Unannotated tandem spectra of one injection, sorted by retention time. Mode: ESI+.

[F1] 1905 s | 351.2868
111.052 15
137.010 9
139.096 5
151.054 11
155.086 5
159.084 5
179.146 6
183.127 5
215.084 7
235.185 6
251.208 6
253.254 5
279.293 6
293.266 17
295.273 10
315.319 14
333.370 100
334.221 6

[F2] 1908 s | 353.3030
97.082 15
109.108 16
111.070 10
125.105 15
137.101 7
139.139 6
149.059 10
151.153 8
177.094 8
193.202 13
205.211 15
225.226 8
265.275 10
269.302 7
275.185 7
293.113 12
335.382 100
336.400 13

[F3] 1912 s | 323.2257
97.112 10
109.087 7
111.114 10
137.042 8
155.104 14
193.179 10
197.149 7
221.088 10
225.245 7
239.230 12
263.227 15
265.176 17
267.210 9
277.316 7
281.322 10
287.339 11
305.262 100
306.194 6

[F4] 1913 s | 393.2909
72.048 7
113.035 35
114.064 26
148.979 76
150.007 65
150.958 51
166.995 15
167.990 22
168.965 8
262.181 10
263.129 14
279.178 15
280.192 66
281.167 100
335.364 13
357.427 5
375.414 30
376.384 22

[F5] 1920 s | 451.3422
125.061 8
137.084 7
183.116 6
223.069 6
283.229 8
323.110 7
339.275 7
363.308 7
377.384 8
391.371 19
392.345 20
405.382 10
406.306 8
410.328 10
415.502 14
419.441 8
433.406 100
434.389 15

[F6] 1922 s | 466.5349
140.980 6
163.851 6
181.997 6
182.983 17
197.116 4
312.373 8
329.320 10
341.406 5
391.313 9
392.464 6
406.346 17
407.322 36
408.350 24
409.364 5
421.482 8
431.404 6
448.481 100
449.381 26

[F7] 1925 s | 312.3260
70.964 9
83.069 11
129.017 9
134.921 15
201.056 10
205.016 29
215.149 9
217.003 9
225.158 12
239.154 16
253.247 100
257.242 16
267.204 8
268.176 12
271.228 39
277.282 15
295.116 98
296.234 24

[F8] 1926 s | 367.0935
95.085 100
97.101 77
109.101 93
111.117 79
123.116 89
137.133 51
163.147 41
167.104 57
198.184 67
226.218 39
240.232 58
254.247 76
268.262 60
282.280 85
325.267 42
349.214 80
349.345 84
352.717 35

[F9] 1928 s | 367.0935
123.124 8
151.168 5
163.147 7
241.260 5
268.285 6
279.308 6
282.258 9
293.312 5
296.349 4
297.370 4
307.345 16
309.118 62
310.336 5
311.324 5
325.347 5
331.381 18
340.001 31
349.416 100

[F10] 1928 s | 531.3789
140.105 14
155.897 7
164.920 10
198.222 5
207.956 4
209.128 6
239.116 5
262.182 4
292.202 100
293.205 27
363.147 11
387.169 6
419.198 55
447.354 7
475.261 15
512.422 31
513.424 19
516.401 14

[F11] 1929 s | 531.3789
140.045 6
292.239 33
293.131 18
414.354 26
419.310 22
447.463 7
448.418 6
456.365 6
457.517 7
471.410 5
475.264 100
494.500 5
495.675 7
496.607 6
512.542 33
513.470 56
514.506 23
516.473 13

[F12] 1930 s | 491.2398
95.084 2
208.984 5
223.978 11
224.979 100
487.208 10
489.224 33
491.240 56

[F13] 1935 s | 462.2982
120.982 7
121.978 2
137.001 34
138.993 14
148.988 2
162.009 90
163.004 29
178.027 100
179.035 57
179.996 3

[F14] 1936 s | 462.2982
120.867 6
136.891 21
161.914 40
162.946 5
177.913 100
178.912 16
319.182 4
404.396 3
405.343 6
417.235 3
427.190 4
443.447 3
444.429 15
445.197 33

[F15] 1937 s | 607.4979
216.986 2
323.235 100
341.195 12
413.316 15
551.479 3
589.749 2

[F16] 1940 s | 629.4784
179.220 12
239.097 16
257.188 12
345.057 31
356.405 37
411.273 15
413.378 20
453.530 20
454.482 73
530.497 89
571.395 59
573.451 11
582.740 19
584.527 32
594.505 17
611.521 99
612.611 100
620.616 13

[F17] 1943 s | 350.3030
95.085 4
291.046 3
320.292 100
320.837 3
330.291 3
350.308 81

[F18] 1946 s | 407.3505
111.069 10
137.122 11
177.108 6
179.111 8
182.928 12
191.227 7
257.221 6
277.176 12
295.144 83
305.305 6
309.356 6
323.325 6
345.243 6
347.254 52
349.230 14
351.354 17
389.398 100
390.389 9

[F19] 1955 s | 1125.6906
289.957 27
492.523 43
654.761 52
715.751 71
723.521 29
771.619 49
837.802 36
858.674 54
967.210 26
1020.767 50
1025.448 25
1041.582 100
1047.883 33
1049.768 31
1065.696 33
1082.189 70
1100.607 75
1104.683 62

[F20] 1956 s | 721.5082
183.992 28
185.202 18
311.176 20
366.336 14
438.312 18
543.614 15
605.433 21
606.750 41
617.386 14
636.393 25
646.629 24
661.463 22
663.374 57
674.704 14
689.540 15
702.858 19
703.633 100
704.561 61

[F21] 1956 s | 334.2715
139.951 4
148.967 4
205.855 4
249.890 4
277.144 3
277.152 3
293.972 5
330.826 4
334.273 100

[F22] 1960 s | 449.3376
109.091 4
277.176 4
319.305 3
375.446 6
376.297 4
386.240 7
389.307 20
391.298 12
393.401 7
401.398 4
405.366 4
406.299 4
407.398 9
408.283 8
413.447 10
431.360 100
432.351 15
440.494 8

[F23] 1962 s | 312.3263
83.099 9
118.042 7
135.038 7
181.234 4
183.212 6
186.117 9
200.136 6
201.090 5
208.158 7
242.278 4
252.262 6
253.225 13
254.111 5
257.301 14
267.258 8
277.273 10
294.326 100
295.206 27

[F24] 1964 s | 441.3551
269.187 21
301.239 14
311.133 11
315.256 16
329.188 9
353.246 15
357.267 14
367.348 23
375.265 16
381.329 14
383.423 21
385.302 43
397.299 9
406.439 10
423.362 68
424.358 100
431.903 10
432.925 11

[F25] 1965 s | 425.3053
233.238 5
245.250 3
267.337 9
285.294 5
295.293 2
301.351 8
313.328 5
323.398 9
325.160 4
341.341 47
365.346 5
367.350 2
368.411 3
369.319 100
370.440 6
381.027 4
407.447 33
408.416 21

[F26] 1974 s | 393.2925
113.069 18
114.054 14
123.060 7
148.915 40
150.029 37
150.973 26
166.992 7
167.956 13
221.277 6
263.116 9
279.204 11
280.108 28
281.129 66
333.268 8
335.369 41
357.296 13
375.332 100
376.287 57

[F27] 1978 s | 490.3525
121.016 2
151.130 10
301.260 5
311.299 3
329.196 34
383.303 2
404.941 2
430.210 7
431.378 4
432.398 3
433.421 2
446.431 2
447.744 2
455.313 22
471.934 9
472.797 42
473.464 100
478.876 3

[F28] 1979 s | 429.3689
269.270 12
271.262 8
311.269 23
312.342 10
317.031 12
318.990 59
341.049 100
342.131 11
345.227 9
359.113 18
369.322 9
370.374 8
371.106 15
373.299 10
393.213 8
401.452 8
411.335 92
412.259 15

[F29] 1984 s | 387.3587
163.051 4
175.084 5
188.179 3
248.038 3
267.256 2
269.249 3
300.197 3
311.115 4
330.048 6
343.417 3
347.278 17
350.948 3
369.327 5
370.450 32
371.261 100

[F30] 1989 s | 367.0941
95.085 52
97.101 76
109.101 97
111.117 73
121.107 35
123.117 100
128.954 53
137.073 45
137.133 48
146.832 42
151.147 56
163.147 49
168.921 34
264.001 37
317.178 45
349.216 61
349.314 56
349.344 57

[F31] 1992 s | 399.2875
129.109 4
149.048 3
199.092 16
255.222 13
273.309 6
279.307 6
295.246 3
299.181 100
300.243 5
311.378 3
321.387 2
339.366 5
341.407 2
354.425 5
355.421 2
363.353 4
381.347 23
382.326 12

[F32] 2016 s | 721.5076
184.062 100
375.144 11
437.266 22
520.601 11
560.434 12
597.717 39
605.562 11
606.861 32
623.787 26
634.929 17
636.637 24
637.379 27
641.523 13
659.714 17
662.953 16
663.569 35
703.548 40
704.380 58

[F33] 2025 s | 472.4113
176.973 6
196.172 6
269.330 6
285.326 5
346.205 5
371.352 4
399.426 18
409.428 5
412.474 17
414.297 17
417.150 19
427.425 15
429.189 10
431.301 9
437.388 14
454.370 60
455.365 100
463.340 5

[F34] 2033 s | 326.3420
74.032 9
103.026 4
131.032 10
133.129 19
173.182 5
175.039 5
177.119 13
201.146 4
239.211 13
242.085 4
250.920 100
258.277 5
259.275 19
263.270 6
267.182 24
282.242 5
299.290 15
309.286 43

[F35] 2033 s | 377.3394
93.886 1
104.035 1
109.101 2
123.117 2
128.953 3
149.132 1
166.896 1
176.047 1
177.869 1
359.332 2
377.339 100

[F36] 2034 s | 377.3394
137.083 8
149.032 9
177.113 7
179.075 6
181.152 7
191.184 10
193.153 10
195.126 15
205.219 10
247.289 8
261.328 7
265.272 8
279.316 7
291.067 8
317.143 10
319.330 25
321.233 9
359.395 100

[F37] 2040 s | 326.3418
70.040 19
70.987 10
85.025 18
88.077 27
97.120 10
127.928 11
200.222 11
248.250 17
250.255 14
251.074 37
257.321 24
258.284 100
266.224 13
267.288 24
278.273 10
284.230 21
308.334 100
309.302 13

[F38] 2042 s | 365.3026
109.060 7
112.935 6
121.057 4
124.849 5
126.975 7
151.160 9
189.090 5
221.215 9
226.013 7
249.270 11
267.275 7
269.274 7
281.189 12
305.208 7
315.332 10
323.310 8
333.404 6
347.415 100

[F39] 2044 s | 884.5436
184.033 28
227.252 57
269.275 45
435.277 35
600.572 73
623.817 33
624.654 100
699.780 53
731.367 63
777.041 50
797.728 85
800.420 47
809.333 29
825.490 37
841.978 81
848.741 39
866.891 74
867.594 98

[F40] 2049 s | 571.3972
203.018 67
286.280 95
311.232 11
337.384 9
371.290 28
465.421 10
486.827 11
511.328 17
513.500 27
514.521 16
515.396 11
526.606 10
535.540 10
552.699 17
553.545 100
554.603 51
562.484 12
563.595 18

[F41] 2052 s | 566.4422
184.056 2
267.271 2
369.338 100
485.564 2
487.663 4
506.488 2
507.343 7
521.528 4
525.927 3
530.547 5
531.598 6
548.559 22
549.472 18
557.437 2

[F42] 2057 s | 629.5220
363.274 2
431.337 17
461.334 3
475.399 8
487.399 3
500.405 1
517.397 33
543.461 7
557.479 1
571.396 1
614.499 2
629.523 100

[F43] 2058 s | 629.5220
364.324 5
431.393 25
461.376 5
475.432 8
487.449 9
500.581 2
517.451 100
518.495 4
543.549 15
571.497 3
599.640 2

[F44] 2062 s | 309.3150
81.101 36
83.074 23
95.005 59
109.083 68
125.131 19
137.130 14
139.043 14
151.109 20
165.208 13
181.191 9
193.208 15
221.196 35
235.220 16
263.289 9
273.308 27
277.229 15
291.334 100
292.239 20

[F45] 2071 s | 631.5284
140.107 7
363.273 7
364.278 11
389.287 4
431.336 12
432.340 29
433.343 15
475.399 20
476.403 59
477.405 20
501.411 4
517.399 5
518.401 28
519.404 21
544.465 9
545.469 7
558.480 8
631.530 100

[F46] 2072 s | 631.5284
365.314 3
431.387 12
432.344 23
433.375 12
462.369 5
475.443 5
476.423 12
477.477 3
487.501 3
488.519 8
489.396 4
517.464 25
518.468 100
519.431 65
543.499 3
544.525 15
545.504 10
558.600 3

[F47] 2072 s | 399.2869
199.073 36
212.133 4
228.013 5
235.931 5
296.295 10
299.168 9
381.314 11
399.289 100

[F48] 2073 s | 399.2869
128.924 6
193.135 3
199.063 14
273.226 4
299.166 100
339.335 6
354.428 3
357.147 5
363.340 2
367.219 3
381.336 38

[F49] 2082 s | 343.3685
113.100 10
168.168 14
177.091 22
191.215 11
195.110 13
197.173 28
207.047 24
211.114 12
213.015 13
217.173 10
227.129 11
243.264 34
255.193 24
259.323 34
299.197 25
307.313 13
313.158 30
325.395 100

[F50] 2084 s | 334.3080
113.061 10
126.011 15
153.001 13
166.148 6
190.237 10
202.214 16
203.261 4
211.014 8
234.195 7
236.287 6
248.926 7
257.271 9
263.027 12
289.147 5
292.084 6
316.273 100
317.305 20
325.946 6

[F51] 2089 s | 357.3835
100.031 25
104.042 23
138.073 23
149.124 26
188.227 24
235.164 26
268.996 53
287.007 100
312.326 28
316.862 23
329.657 20
339.344 55
340.328 74

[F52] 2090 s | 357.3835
95.119 4
149.133 3
189.241 5
206.130 4
231.186 4
245.177 5
268.976 7
271.869 3
273.087 6
283.307 7
284.705 8
286.340 6
297.107 4
312.332 100
315.194 3
339.310 37
341.098 2
348.863 2

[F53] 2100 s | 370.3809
111.031 2
129.011 20
147.052 18
177.188 3
203.193 3
241.063 19
245.239 3
259.140 66
283.282 4
287.073 3
311.197 5
315.317 3
354.351 8
355.132 100
356.214 6

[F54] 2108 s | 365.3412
95.085 49
97.101 36
109.101 73
111.117 27
113.060 100
123.080 39
123.117 69
137.096 47
137.133 65
141.091 25
151.112 39
151.148 61
165.164 38
179.143 23
179.179 23
319.336 29
347.332 29
365.339 73

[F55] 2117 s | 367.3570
95.085 12
97.101 13
107.085 5
109.101 26
111.117 12
121.101 9
123.117 19
125.096 10
125.133 6
137.133 11
149.132 19
151.148 14
163.148 6
191.180 11
291.307 4
331.338 5
349.347 9
367.354 100

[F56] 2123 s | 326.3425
94.914 1
98.984 1
128.953 1
164.921 2
199.195 1
206.840 1
206.880 1
266.007 1
266.989 5
270.282 1
282.316 1
287.928 1
326.342 100

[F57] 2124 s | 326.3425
88.070 7
132.139 8
175.021 12
178.009 13
180.189 9
213.261 8
233.224 19
242.201 19
244.233 10
251.055 100
252.293 14
258.275 7
266.269 47
269.081 10
271.937 10
290.321 30
291.173 9
309.329 74

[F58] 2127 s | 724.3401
185.123 30
364.317 26
452.410 26
482.590 26
600.459 32
606.542 27
639.378 33
664.430 44
665.604 32
666.786 79
676.403 25
681.681 46
688.543 40
690.000 29
691.766 53
705.925 24
706.636 100
707.608 89

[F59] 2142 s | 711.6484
225.238 14
262.799 27
367.249 38
384.287 22
492.786 24
511.477 22
554.138 47
579.461 14
587.520 26
626.387 27
652.493 100
653.605 53
673.501 14
675.408 26
679.551 19
693.460 52
694.582 39
711.645 83

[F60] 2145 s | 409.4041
109.098 9
111.071 5
123.061 12
125.048 6
137.075 5
151.145 13
165.139 10
179.223 5
191.184 7
193.200 7
207.227 5
225.283 4
349.296 6
351.244 4
353.230 5
367.370 6
391.426 100
392.411 6

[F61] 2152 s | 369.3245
112.075 5
123.119 2
134.005 2
195.009 2
200.850 2
237.251 1
256.131 2
324.327 6
327.078 3
351.345 30
369.324 100

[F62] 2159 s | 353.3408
95.085 34
97.101 28
109.101 44
111.117 31
123.117 37
125.096 18
128.953 16
135.117 15
137.133 26
143.107 23
149.132 30
151.147 15
165.164 14
167.142 21
191.180 19
317.321 23
335.330 35
353.337 100

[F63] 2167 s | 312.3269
89.042 9
108.996 10
118.066 19
127.096 8
139.159 8
189.157 6
193.194 9
200.142 17
235.261 6
251.199 7
253.132 17
257.247 14
258.091 7
264.205 9
270.161 20
284.329 12
294.345 100
295.306 45

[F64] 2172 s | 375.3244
109.068 24
123.131 20
151.094 11
165.036 20
191.152 13
193.077 19
249.239 26
258.326 14
290.104 10
301.245 20
306.244 10
317.185 16
329.381 14
337.341 10
343.195 11
357.315 100
358.205 42
359.181 13

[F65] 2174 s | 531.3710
148.999 28
217.230 23
279.109 25
285.120 26
359.149 36
371.426 27
392.350 27
394.426 27
404.452 26
446.125 59
448.503 42
455.454 31
471.444 100
473.052 67
485.401 29
486.215 25
512.609 43
514.519 51

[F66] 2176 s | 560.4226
164.170 12
222.215 17
419.424 13
441.433 19
442.413 26
473.446 100
475.432 29
500.691 11
501.463 49
502.891 14
504.495 19
515.513 26
516.714 22
517.467 11
524.786 19
532.268 17
542.519 99
543.530 72

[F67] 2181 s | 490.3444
151.173 10
202.048 7
264.308 7
289.248 6
349.215 9
366.430 7
371.331 14
395.482 11
405.430 8
430.359 36
432.453 13
433.833 6
444.497 7
450.830 7
454.497 15
472.532 47
473.405 100
481.708 39

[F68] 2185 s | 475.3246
306.135 4
307.135 3
361.193 10
362.196 64
363.199 100
418.258 24
419.262 88
475.324 24

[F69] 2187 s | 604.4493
132.074 100
271.340 2
423.347 3
469.522 3
473.396 22
476.953 3
492.505 12
516.631 5
528.605 3
545.528 3
551.477 3
553.547 3
562.120 2
564.210 7
568.810 3
586.613 22
587.512 22
600.065 2

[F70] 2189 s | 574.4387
311.357 31
317.208 11
411.433 11
427.519 31
473.393 36
475.396 47
489.494 23
497.384 12
511.516 20
514.479 9
516.506 19
518.307 31
529.618 42
530.553 13
538.552 11
539.555 13
556.301 100
557.404 42

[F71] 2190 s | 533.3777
249.092 4
281.151 4
347.212 4
393.400 3
414.667 3
431.712 4
458.893 6
459.546 7
473.462 100
474.455 47
475.548 9
477.510 4
487.305 4
489.223 8
497.593 6
515.471 35
516.302 6
524.958 13

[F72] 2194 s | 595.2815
123.114 3
221.280 4
239.156 48
322.029 46
373.118 2
478.461 2
507.776 2
510.151 6
535.551 4
536.943 4
537.583 3
547.996 2
557.260 3
558.994 2
559.680 2
576.161 9
577.207 21
578.286 100

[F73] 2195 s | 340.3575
71.021 28
100.110 23
102.130 77
109.034 20
115.087 15
136.940 19
142.141 21
170.104 19
184.206 35
217.174 27
225.278 16
248.274 68
280.338 46
281.253 27
295.364 76
304.349 33
323.361 100
325.065 42

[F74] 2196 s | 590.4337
385.335 5
394.421 6
395.298 52
396.358 8
411.492 8
424.489 5
427.520 8
473.436 5
492.478 5
508.334 6
529.497 5
530.596 28
532.424 8
541.925 5
555.503 7
572.576 43
573.650 100
582.593 7

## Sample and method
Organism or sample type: Homo sapiens
Mass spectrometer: LTQ Orbitrap Velos
Sample: time: 36 h; method: lipidomics LC-MS/MS, positive mode, HSS T3, LTQ Orbitrap Velos; treatment: icMERS-CoV infection; material: primary lung fibroblasts
Data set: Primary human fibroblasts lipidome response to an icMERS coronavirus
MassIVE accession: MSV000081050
